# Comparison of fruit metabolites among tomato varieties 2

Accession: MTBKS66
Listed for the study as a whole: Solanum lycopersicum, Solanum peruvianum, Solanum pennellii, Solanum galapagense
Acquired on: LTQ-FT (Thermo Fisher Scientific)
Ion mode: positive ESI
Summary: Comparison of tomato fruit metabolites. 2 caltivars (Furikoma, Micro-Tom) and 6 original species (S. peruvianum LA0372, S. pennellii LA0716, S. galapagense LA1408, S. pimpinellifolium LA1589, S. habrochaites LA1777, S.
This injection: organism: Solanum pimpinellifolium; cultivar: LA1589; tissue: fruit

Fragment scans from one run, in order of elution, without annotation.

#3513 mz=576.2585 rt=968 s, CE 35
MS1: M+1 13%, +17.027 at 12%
Ion m/z|Relative intensity [%]
213.2242|12
286.2376|9
289.2310|10
299.2151|12
328.2357|8
336.0730|14
343.4141|8
346.9078|7
366.2999|18
385.2860|8
396.1332|15
401.2000|9
405.0023|13
411.3118|20
414.2454|24
429.2241|9
430.3549|9
438.5226|11
446.5192|9
447.2283|11
470.4638|10
474.2880|9
476.4833|15
486.1729|10
494.9365|12
499.4013|15
501.0931|39
502.3511|10
517.5500|19
525.9842|25
527.9211|8
532.4022|19
537.3640|9
558.2302|100
559.1778|9
562.3542|12

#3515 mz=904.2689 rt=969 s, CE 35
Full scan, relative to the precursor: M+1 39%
Ion m/z|Relative intensity [%]
273.1990|29
308.1308|100
435.1212|12
470.1101|4
579.8840|11
597.1169|3
613.0558|8
741.9996|81
775.1397|9
829.1534|8

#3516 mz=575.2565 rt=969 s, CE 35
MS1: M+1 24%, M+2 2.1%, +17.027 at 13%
Ion m/z|Relative intensity [%]
216.2324|8
243.7798|12
251.2489|10
278.3059|12
298.1033|10
300.0936|52
334.1779|17
336.1975|37
351.2878|16
353.3604|20
354.1531|11
363.3772|13
366.1270|10
370.9592|15
407.2416|9
408.3661|9
411.1312|42
413.2036|12
427.2894|9
428.9540|32
442.0291|16
446.0730|48
460.3037|8
461.9208|11
475.3869|16
482.0248|34
486.2724|13
496.1559|10
498.9313|11
500.0400|100
516.3884|12
521.2859|17
528.9856|25
554.8784|13
557.1609|81
558.4573|14

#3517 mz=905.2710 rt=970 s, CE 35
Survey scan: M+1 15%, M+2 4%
Ion m/z|Relative intensity [%]
273.1237|15
274.2102|13
290.0667|3
308.0784|100
309.1663|37
434.5107|2
435.1343|4
436.1340|3
470.1144|2
579.9678|4
581.0679|7
613.2271|5
614.0866|6
742.0759|13
743.1288|68
767.1949|2
774.8397|3
775.9276|7
830.1622|13
886.8450|5

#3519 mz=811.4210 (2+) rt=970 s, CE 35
Ion m/z|Relative intensity [%]
308.2641|2
456.1857|2
666.1996|15
666.9265|5
680.2130|46
681.0306|15
722.8496|18
723.5054|4
727.6980|4
728.3673|4
736.8044|100
737.4813|34
788.3698|24
789.0696|6
793.7324|10
794.4691|4
802.1226|7
994.4768|3
995.4527|2
1065.6213|5
1066.5579|9
1164.3926|7
1165.4615|21
1166.5697|8
1221.6213|4
1222.5098|10
1223.5212|2
1359.6433|2

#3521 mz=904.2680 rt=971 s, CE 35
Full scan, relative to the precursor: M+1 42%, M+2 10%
Ion m/z|Relative intensity [%]
273.0846|26
308.0579|100
435.0289|6
459.1458|2
470.0840|3
561.0891|3
578.9914|2
580.0607|7
597.0862|2
612.8561|8
742.0526|66
766.1309|2
774.8760|6
829.1757|11
886.0751|2

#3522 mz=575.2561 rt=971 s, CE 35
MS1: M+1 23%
Ion m/z|Relative intensity [%]
215.9476|6
291.0494|10
300.0713|46
334.0830|9
336.1534|41
342.3878|9
354.1833|17
371.2239|9
379.0051|9
411.1834|22
411.9914|7
412.8790|13
427.0621|9
427.9055|7
429.0637|18
445.8021|19
454.1180|8
460.2683|6
467.4772|6
472.0136|7
472.8311|9
481.4755|8
482.1144|13
490.7156|6
492.4691|12
493.8581|10
499.3118|13
500.1044|100
528.4106|7
531.1469|16
532.0519|7
538.6115|6
553.5795|12
557.0652|77
562.8452|9
565.7061|6

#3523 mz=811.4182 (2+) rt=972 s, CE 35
Ion m/z|Relative intensity [%]
308.1943|2
666.2869|10
667.0779|3
680.2772|34
680.9827|13
722.7770|9
723.4496|4
728.0940|6
736.9626|100
737.9035|5
788.5356|16
793.6937|8
794.4581|3
995.4277|2
1065.4674|4
1066.5112|5
1067.5249|3
1164.6807|10
1165.5120|13
1166.4773|5
1221.4248|3
1222.5564|5
1223.4828|2

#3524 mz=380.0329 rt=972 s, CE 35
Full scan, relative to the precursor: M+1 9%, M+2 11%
Ion m/z|Relative intensity [%]
311.9126|100

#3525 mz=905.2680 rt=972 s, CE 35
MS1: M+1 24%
Ion m/z|Relative intensity [%]
273.0901|31
274.1986|11
291.1144|4
308.1016|100
309.1687|45
435.1066|6
436.0926|6
459.1121|4
460.3422|3
471.0989|2
562.0660|3
575.1034|3
579.9371|9
580.9588|8
597.0533|2
613.0939|4
614.0080|9
668.2221|2
742.3355|25
743.1808|82
767.1386|4
775.1123|5
776.0069|19
829.1334|2
830.1972|10
887.0017|15

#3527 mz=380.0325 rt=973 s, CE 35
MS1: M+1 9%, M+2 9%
Ion m/z|Relative intensity [%]
311.9676|100

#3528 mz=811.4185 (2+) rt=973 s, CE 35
Ion m/z|Relative intensity [%]
666.2295|10
680.3745|47
681.4841|3
722.8407|11
727.8199|2
728.5790|2
736.9081|100
738.0121|2
788.3091|12
788.9877|5
793.6110|9
794.4255|2
801.9468|3
994.4228|2
995.4472|3
1065.4927|4
1066.5012|5
1164.4421|7
1165.4945|16
1166.5061|3
1221.5330|2
1222.5479|6
1223.6022|2

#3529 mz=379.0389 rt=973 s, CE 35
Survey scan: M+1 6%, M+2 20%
Ion m/z|Relative intensity [%]
309.9708|30
310.9650|100

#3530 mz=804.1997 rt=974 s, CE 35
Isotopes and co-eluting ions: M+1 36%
Ion m/z|Relative intensity [%]
273.0930|80
284.1649|4
297.2658|5
315.1328|7
339.2048|5
381.1192|9
383.1569|3
401.1157|3
417.1647|3
485.0149|5
503.0953|13
520.9839|100
641.8996|44
683.0045|20
729.3195|4
730.1448|2

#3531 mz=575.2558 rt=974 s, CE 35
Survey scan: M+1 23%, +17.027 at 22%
Ion m/z|Relative intensity [%]
268.2155|10
289.1082|13
297.9955|11
299.9641|26
335.1066|21
336.0609|22
342.3071|16
345.1232|11
346.0579|13
352.1032|14
398.2385|12
407.0679|24
410.0546|13
411.1396|24
413.0255|27
428.3592|11
429.1301|17
441.7136|13
444.2009|12
450.7686|13
453.3610|14
460.1545|19
471.4562|36
472.1128|12
482.1110|20
482.8339|19
485.3116|17
491.3824|13
500.0553|100
502.7311|11
528.3441|12
530.8452|19
547.8098|14
553.3845|28
557.1582|86
563.4549|27

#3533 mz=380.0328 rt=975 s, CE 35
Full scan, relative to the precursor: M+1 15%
Ion m/z|Relative intensity [%]
311.9311|100

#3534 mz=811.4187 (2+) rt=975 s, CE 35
Ion m/z|Relative intensity [%]
609.5027|2
665.7540|4
666.4615|12
680.2419|44
681.0694|14
722.8253|11
723.6747|3
727.7305|3
728.5276|3
736.7530|100
737.4413|26
788.3088|17
789.0494|9
793.5953|11
801.7717|2
994.4246|3
995.4922|3
1065.4456|5
1066.4917|7
1067.4382|2
1164.5325|10
1165.5386|19
1166.6371|5
1221.5692|4
1222.5411|8
1223.5511|4

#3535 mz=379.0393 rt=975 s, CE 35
Ion m/z|Relative intensity [%]
310.0377|43
310.9777|100

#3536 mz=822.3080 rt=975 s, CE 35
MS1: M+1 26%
Ion m/z|Relative intensity [%]
268.1801|3
286.2652|20
304.2249|40
321.1619|16
322.2096|100
339.1370|31
386.1726|3
466.1846|4
484.4411|3
497.9905|3
500.4256|4
556.1046|6
624.1810|7
636.2411|5
642.3138|5
660.0623|13
681.1391|2
682.9509|3
721.2161|3
786.1445|8
789.1083|8
790.3310|3
801.5732|3
804.2378|81
813.2231|7

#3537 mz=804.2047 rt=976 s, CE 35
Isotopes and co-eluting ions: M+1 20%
Ion m/z|Relative intensity [%]
273.1464|82
284.1543|3
297.1838|4
315.1298|8
339.0664|7
363.2708|3
381.0876|7
485.0904|4
503.1077|7
520.9983|100
641.9352|43
644.8965|2
673.1199|2
682.9089|25
729.5518|8
781.6713|2
786.2941|3

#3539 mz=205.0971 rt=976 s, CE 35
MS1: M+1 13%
Ion m/z|Relative intensity [%]
188.0752|100

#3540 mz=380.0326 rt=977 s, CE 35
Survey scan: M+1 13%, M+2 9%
Ion m/z|Relative intensity [%]
311.9829|100

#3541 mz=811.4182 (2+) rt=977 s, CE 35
Ion m/z|Relative intensity [%]
308.1710|2
538.4337|2
666.2707|13
666.9957|5
679.9567|20
680.6053|42
681.5164|3
723.0237|16
727.9249|6
728.7792|2
736.7938|100
737.4789|37
788.5307|27
789.5050|2
793.7310|11
794.5684|3
802.1920|4
994.4835|4
995.5833|4
1065.5928|4
1066.5332|8
1067.4714|3
1164.4897|10
1165.5629|19
1166.5540|8
1221.5435|4
1222.5465|9
1223.7218|2
1359.6733|2

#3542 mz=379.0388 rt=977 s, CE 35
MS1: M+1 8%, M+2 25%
Ion m/z|Relative intensity [%]
309.9938|30
310.9723|100

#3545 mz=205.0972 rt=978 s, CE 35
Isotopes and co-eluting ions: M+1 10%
Ion m/z|Relative intensity [%]
188.0721|100

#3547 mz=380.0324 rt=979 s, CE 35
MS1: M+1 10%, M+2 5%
Ion m/z|Relative intensity [%]
311.9192|100

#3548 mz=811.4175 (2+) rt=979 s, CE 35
Ion m/z|Relative intensity [%]
666.2265|14
666.9103|3
679.8362|10
680.6044|56
722.7956|15
723.5652|5
728.0074|9
736.7567|100
737.4706|33
788.5231|27
789.3658|2
793.2559|5
793.9894|9
802.0228|5
994.4826|2
995.3804|2
1065.4032|5
1066.4829|9
1067.4661|2
1164.5726|12
1165.6069|19
1166.5134|5
1221.4811|5
1222.5300|8
1223.5652|4

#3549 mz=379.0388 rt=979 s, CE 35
Ion m/z|Relative intensity [%]
310.0142|30
310.9796|100

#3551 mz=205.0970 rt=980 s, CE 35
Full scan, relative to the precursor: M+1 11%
Ion m/z|Relative intensity [%]
188.0896|100

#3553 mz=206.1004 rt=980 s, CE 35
Ion m/z|Relative intensity [%]
189.0468|100
